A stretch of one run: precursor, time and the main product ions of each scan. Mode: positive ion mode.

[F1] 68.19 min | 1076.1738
#m/z	norm. int.
268.3004	2
296.3314	5
490.3086	7
491.3121	4
506.5658	1
524.5772	97
525.5797	2
526.5860	1
534.5986	1
538.5926	28
551.5968	2
552.6083	100

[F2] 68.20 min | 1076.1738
#m/z	norm. int.
490.3945	7
491.3774	4
524.6887	91
525.6335	4
526.6675	1
538.6897	25
550.7115	1
551.8035	3
552.6886	100
553.4669	4

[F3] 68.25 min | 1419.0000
#m/z	norm. int.
776.4686	39
807.8068	40
816.8586	100
826.5399	62
853.4260	67
886.7079	61
912.9003	65
1065.9626	50
1071.1058	41
1103.3328	43
1157.0640	46
1265.3020	41
1384.1803	38
1400.9348	73

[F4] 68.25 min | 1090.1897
#m/z	norm. int.
282.3158	9
296.3314	27
300.3265	3
324.3620	1
504.3253	3
505.3267	2
520.5820	5
534.5980	5
538.5925	99
552.6082	100

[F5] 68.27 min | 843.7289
#m/z	norm. int.
184.0277	100
185.0925	5
545.5264	4
546.5197	8
571.7056	4
572.6518	5
574.6701	8
587.5783	6
602.6885	5
657.8392	5
658.7076	49
825.2001	5
825.8888	56
826.8295	24

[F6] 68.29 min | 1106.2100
#m/z	norm. int.
296.3310	5
297.3349	3
535.5977	1
552.6083	48
553.6115	100
554.6149	53

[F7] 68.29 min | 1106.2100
#m/z	norm. int.
552.7245	51
553.6926	100
554.6460	49
555.3279	2

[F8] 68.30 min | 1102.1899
#m/z	norm. int.
122.9251	2
324.1227	2
411.0640	2
440.6997	2
490.3082	23
491.3126	14
550.5923	99
552.6079	100
558.3968	2
640.2765	2
862.4806	2
960.1020	3
1019.1922	2
1085.3191	2

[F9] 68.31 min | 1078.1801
#m/z	norm. int.
268.3003	9
269.3038	7
296.3317	29
297.3351	21
490.3083	8
491.3116	6
507.5690	5
524.5775	51
525.5812	98
526.5845	45
535.6013	6
552.6086	47
553.6121	100
554.6154	50

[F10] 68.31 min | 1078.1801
#m/z	norm. int.
490.4340	9
491.4096	7
524.7263	53
525.6991	91
526.6986	42
527.6929	2
538.7933	1
539.7314	3
540.7373	1
552.7457	56
553.7344	100
554.7195	50

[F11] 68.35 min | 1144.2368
#m/z	norm. int.
434.3585	9
490.4230	17
518.3546	6
532.4197	100
533.4127	36
539.3587	6
540.6157	5
552.6685	8
556.5129	5
581.5004	11
582.4930	9
583.5247	8
592.7850	22
1125.9534	11

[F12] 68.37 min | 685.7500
#m/z	norm. int.
97.1017	2
109.1011	3
132.1384	19
133.1418	7
184.0735	4
355.0695	2
356.0706	3
359.0294	3
360.0283	3
429.0892	2
430.0888	3
552.6092	6
553.6116	42
554.6150	100

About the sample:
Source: Homo sapiens
Mass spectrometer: LTQ Orbitrap Velos
Study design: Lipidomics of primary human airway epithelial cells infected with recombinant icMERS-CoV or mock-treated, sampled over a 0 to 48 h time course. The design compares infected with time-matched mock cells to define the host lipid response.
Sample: treatment: mock infection; method: lipidomics, positive mode, LC-MS/MS, LTQ Orbitrap Velos; extract: MPLEx chloroform/methanol, lipid phase; time: 36 h; material: primary human airway epithelial cells
Title: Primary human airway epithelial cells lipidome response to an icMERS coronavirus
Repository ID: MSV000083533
